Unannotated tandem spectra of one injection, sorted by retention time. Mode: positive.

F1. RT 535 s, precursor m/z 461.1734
[166.062] 8
[169.086] 8
[181.085] 50
[182.092] 8
[195.065] 100
[196.071] 13
[197.078] 8
[207.103] 11
[235.096] 76
[236.106] 11
[263.089] 23
[264.091] 5
[354.152] 5
[385.157] 5
[401.166] 4
[431.172] 45
[432.167] 11

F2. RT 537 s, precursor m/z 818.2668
[129.050] 7
[145.025] 6
[146.894] 18
[163.039] 18
[177.054] 100
[178.055] 8
[303.086] 17
[304.088] 6
[305.104] 5
[309.083] 5
[309.115] 5
[323.120] 11
[331.122] 7
[339.104] 5
[419.278] 6
[461.125] 4
[501.172] 22
[502.147] 8
[502.216] 6
[611.199] 7
[647.190] 5

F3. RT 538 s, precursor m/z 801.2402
[163.040] 38
[177.054] 100
[178.057] 11
[181.051] 6
[303.088] 7
[307.068] 5
[323.106] 9
[325.093] 5
[461.146] 11
[485.138] 5
[501.136] 13
[502.137] 5
[647.197] 6

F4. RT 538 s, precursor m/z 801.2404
[163.038] 33
[164.044] 4
[177.054] 100
[178.056] 13
[303.083] 7
[305.095] 5
[309.091] 5
[323.111] 14
[461.142] 15
[501.142] 6
[647.181] 7

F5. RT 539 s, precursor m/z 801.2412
[163.039] 41
[177.054] 100
[178.059] 9
[303.085] 5
[309.102] 6
[323.113] 9
[339.105] 6
[461.137] 11
[462.146] 4
[501.140] 8
[647.192] 6

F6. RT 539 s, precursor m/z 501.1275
[89.038] 5
[109.028] 6
[147.038] 5
[163.041] 18
[177.054] 100
[178.057] 18

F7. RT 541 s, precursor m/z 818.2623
[145.025] 10
[149.054] 6
[163.037] 14
[177.055] 100
[178.059] 17
[303.086] 16
[323.115] 11
[501.135] 21
[501.233] 4
[502.130] 7
[647.168] 7
[655.249] 6
[697.861] 4

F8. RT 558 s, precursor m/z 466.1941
[99.045] 8
[165.053] 25
[176.081] 17
[177.088] 6
[192.081] 6
[204.101] 5
[207.102] 100
[207.177] 5
[208.104] 11
[215.168] 6
[221.114] 9
[223.243] 5
[231.171] 7
[249.110] 5
[267.124] 31
[417.156] 6

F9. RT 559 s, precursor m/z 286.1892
[81.069] 13
[83.052] 20
[95.086] 6
[99.042] 5
[101.059] 88
[102.066] 6
[105.069] 9
[107.086] 13
[113.042] 6
[119.081] 10
[121.102] 10
[123.115] 100
[124.118] 8
[125.104] 10
[129.055] 24
[133.101] 7
[135.073] 5
[141.127] 6
[149.094] 7
[153.087] 8
[173.136] 8
[177.086] 10
[181.118] 7
[191.143] 17
[193.135] 7
[210.154] 6
[215.140] 6
[251.186] 6
[271.090] 6

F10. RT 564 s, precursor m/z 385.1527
[137.072] 6
[151.075] 100
[152.081] 9
[165.053] 29
[189.089] 8
[217.085] 7
[219.099] 5
[349.162] 4
[355.142] 11

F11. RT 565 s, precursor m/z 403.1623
[81.034] 16
[151.075] 34
[161.094] 6
[165.055] 100
[166.058] 14
[167.073] 5
[189.088] 7
[203.106] 12
[205.083] 7
[217.085] 28
[218.089] 5
[219.097] 13
[235.104] 5
[314.117] 5
[324.140] 5
[325.165] 4

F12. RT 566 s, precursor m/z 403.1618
[81.033] 14
[136.050] 4
[151.075] 38
[152.085] 4
[161.095] 8
[165.055] 100
[166.057] 14
[167.065] 6
[189.092] 8
[203.105] 15
[205.085] 7
[217.086] 26
[235.089] 6
[314.115] 5
[324.144] 6
[355.152] 6

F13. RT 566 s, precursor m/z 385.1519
[151.075] 100
[152.081] 8
[165.056] 15
[189.092] 11
[355.153] 9
[356.156] 4

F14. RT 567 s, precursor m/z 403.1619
[81.037] 6
[151.075] 37
[152.076] 4
[161.098] 7
[165.054] 100
[166.057] 10
[167.065] 4
[188.085] 4
[189.090] 9
[203.110] 13
[205.088] 7
[217.085] 24
[219.099] 7
[324.136] 6
[355.147] 7

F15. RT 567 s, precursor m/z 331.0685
[81.069] 25
[82.083] 17
[95.082] 16
[107.060] 17
[121.106] 14
[124.117] 14
[169.113] 11
[258.036] 13
[270.049] 50
[273.032] 12
[315.048] 100
[316.053] 38
[317.047] 18
[317.085] 21

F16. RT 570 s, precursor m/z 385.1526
[151.075] 100
[152.081] 9
[165.054] 18
[189.091] 11
[355.152] 8

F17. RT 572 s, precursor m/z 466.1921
[99.044] 10
[165.052] 28
[176.082] 16
[177.091] 5
[192.082] 8
[204.073] 11
[207.102] 100
[208.105] 22
[219.096] 11
[221.113] 8
[225.076] 8
[231.120] 5
[249.106] 10
[252.131] 5
[267.117] 30

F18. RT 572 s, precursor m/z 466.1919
[81.034] 6
[99.042] 7
[165.056] 24
[175.100] 5
[176.079] 19
[190.085] 5
[192.076] 12
[200.092] 5
[204.080] 8
[207.099] 100
[208.108] 17
[219.102] 7
[249.113] 19
[252.082] 6
[263.102] 5
[267.121] 22
[268.116] 5
[286.127] 6
[377.216] 6

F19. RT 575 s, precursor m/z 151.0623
[77.041] 9
[78.045] 11
[79.054] 21
[80.061] 16
[89.036] 7
[90.048] 17
[91.055] 14
[92.058] 6
[105.033] 20
[106.044] 11
[107.050] 100
[108.059] 17
[118.036] 5
[135.043] 25

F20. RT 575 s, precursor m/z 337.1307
[151.079] 5
[151.108] 4
[164.085] 4
[261.088] 9
[275.111] 12
[290.094] 7
[291.101] 10
[305.116] 100
[306.125] 35
[307.121] 7

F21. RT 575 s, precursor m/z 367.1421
[189.090] 4
[275.113] 5
[284.102] 7
[299.127] 5
[305.115] 100
[306.124] 39
[307.136] 5
[337.138] 11

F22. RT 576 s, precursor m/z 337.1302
[151.070] 5
[261.091] 11
[262.096] 4
[275.113] 10
[276.119] 4
[290.092] 7
[291.103] 9
[292.106] 5
[305.118] 100
[306.122] 31
[307.124] 11

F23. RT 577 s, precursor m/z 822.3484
[151.074] 20
[219.102] 100
[220.103] 13
[337.139] 5
[367.152] 7
[385.164] 11

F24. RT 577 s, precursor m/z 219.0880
[81.033] 12
[107.048] 13
[108.056] 6
[151.075] 100
[152.076] 9

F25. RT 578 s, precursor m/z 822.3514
[151.075] 24
[219.102] 100
[220.105] 14
[367.155] 6
[385.165] 8

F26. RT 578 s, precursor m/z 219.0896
[81.032] 10
[91.052] 4
[107.048] 11
[108.057] 8
[151.075] 100
[152.077] 11

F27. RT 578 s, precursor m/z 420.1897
[81.034] 11
[151.076] 100
[152.080] 14
[177.099] 5
[179.070] 6
[180.066] 4
[191.107] 11
[201.087] 4
[219.102] 46
[220.108] 9
[339.149] 5

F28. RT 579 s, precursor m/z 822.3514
[151.076] 17
[219.102] 100
[220.104] 13
[247.095] 5
[367.156] 7
[385.163] 10

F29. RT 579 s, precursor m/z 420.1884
[81.033] 10
[151.076] 100
[152.076] 12
[177.090] 15
[189.091] 5
[189.116] 6
[191.102] 5
[219.103] 44
[220.102] 4

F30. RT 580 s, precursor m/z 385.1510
[151.075] 84
[152.079] 9
[165.055] 19
[179.070] 100
[180.073] 10
[189.090] 13
[191.070] 6
[217.087] 10
[308.139] 5
[339.161] 8
[349.141] 7
[367.148] 5

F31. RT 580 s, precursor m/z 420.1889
[81.032] 9
[151.075] 100
[152.079] 12
[175.069] 4
[177.091] 10
[179.069] 7
[189.090] 5
[191.101] 6
[219.101] 38
[220.101] 5
[339.161] 5

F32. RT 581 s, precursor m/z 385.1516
[151.076] 80
[152.077] 8
[165.056] 18
[177.093] 5
[179.071] 100
[180.073] 12
[189.092] 15
[191.072] 4
[217.086] 8
[308.139] 5
[339.162] 10
[349.142] 7

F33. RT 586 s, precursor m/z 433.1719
[81.033] 11
[139.069] 6
[151.075] 18
[165.057] 100
[166.063] 19
[167.067] 14
[174.070] 20
[177.076] 6
[181.083] 32
[189.092] 58
[190.090] 10
[191.104] 6
[195.069] 9
[203.105] 6
[205.088] 15
[215.070] 24
[217.086] 28
[218.091] 15
[219.099] 15
[233.079] 54
[233.117] 35
[234.098] 7
[235.095] 12
[235.141] 6
[247.096] 10
[250.147] 7
[325.140] 13
[339.137] 7
[353.138] 9
[354.141] 13
[370.196] 6
[379.140] 8
[379.191] 6
[382.148] 6
[385.156] 9
[386.160] 7

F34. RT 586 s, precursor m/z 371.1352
[158.074] 11
[159.080] 4
[174.068] 45
[175.069] 6
[189.091] 100
[190.093] 17
[201.055] 6
[215.073] 37
[216.077] 4
[218.058] 5
[233.080] 38
[234.084] 6
[353.145] 5

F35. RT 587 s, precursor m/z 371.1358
[158.074] 11
[159.079] 5
[174.068] 46
[175.070] 6
[189.091] 100
[190.096] 14
[215.069] 30
[216.080] 5
[233.081] 35
[234.086] 8
[325.140] 6
[353.134] 7

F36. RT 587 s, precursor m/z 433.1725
[139.072] 8
[151.075] 16
[158.069] 9
[165.055] 95
[166.058] 23
[167.067] 11
[174.069] 21
[175.073] 11
[177.088] 5
[181.085] 27
[189.091] 100
[190.096] 6
[191.110] 18
[195.067] 5
[202.100] 4
[203.102] 6
[205.086] 17
[206.094] 7
[215.072] 16
[217.087] 23
[218.094] 5
[218.137] 4
[219.101] 10
[233.082] 77
[234.093] 5
[235.091] 5
[247.091] 6
[299.129] 8
[325.146] 10
[338.146] 7
[353.152] 7
[354.152] 15
[355.151] 5
[385.168] 10
[386.161] 5
[415.199] 6

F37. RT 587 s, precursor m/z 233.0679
[105.070] 6
[109.071] 6
[115.053] 20
[117.070] 5
[121.106] 5
[128.058] 7
[129.068] 16
[130.075] 5
[131.050] 6
[133.098] 5
[142.039] 7
[143.051] 18
[144.055] 16
[145.065] 15
[146.071] 15
[147.112] 4
[155.055] 8
[157.030] 5
[157.060] 4
[158.073] 43
[159.047] 58
[160.053] 7
[172.046] 10
[173.056] 11
[174.068] 100
[175.073] 17
[177.115] 5
[185.077] 7
[188.082] 17
[189.090] 30
[202.062] 5
[203.034] 16
[205.060] 5
[215.076] 33
[218.054] 6
[219.058] 6

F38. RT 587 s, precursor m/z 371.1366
[158.072] 9
[174.067] 50
[175.076] 5
[189.092] 100
[190.095] 11
[215.072] 35
[233.080] 35
[234.080] 5
[325.141] 6
[353.139] 8

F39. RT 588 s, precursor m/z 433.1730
[139.078] 5
[151.074] 21
[165.056] 100
[166.058] 22
[167.067] 17
[174.068] 22
[175.073] 6
[177.093] 5
[181.086] 33
[182.095] 5
[189.093] 81
[190.090] 11
[191.107] 7
[195.064] 11
[202.098] 13
[205.087] 21
[215.069] 20
[217.086] 30
[218.098] 4
[219.101] 10
[233.082] 67
[234.083] 7
[235.093] 6
[247.098] 5
[299.130] 6
[325.148] 6
[326.135] 5
[353.137] 12
[354.148] 13
[369.165] 5
[385.166] 11
[415.176] 6

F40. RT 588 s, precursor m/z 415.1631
[139.077] 6
[151.075] 27
[165.053] 68
[166.058] 7
[167.074] 6
[181.086] 100
[182.091] 13
[189.089] 42
[190.092] 8
[195.063] 4
[209.077] 4
[217.087] 16
[219.100] 8
[337.138] 4
[354.153] 5
[385.169] 16
[415.168] 9

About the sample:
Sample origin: Eremophila stenophylla
Mass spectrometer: micrOTOF-Q II
Material: leaf extract
Setting: eremean
Phylogenetic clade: h3
Project: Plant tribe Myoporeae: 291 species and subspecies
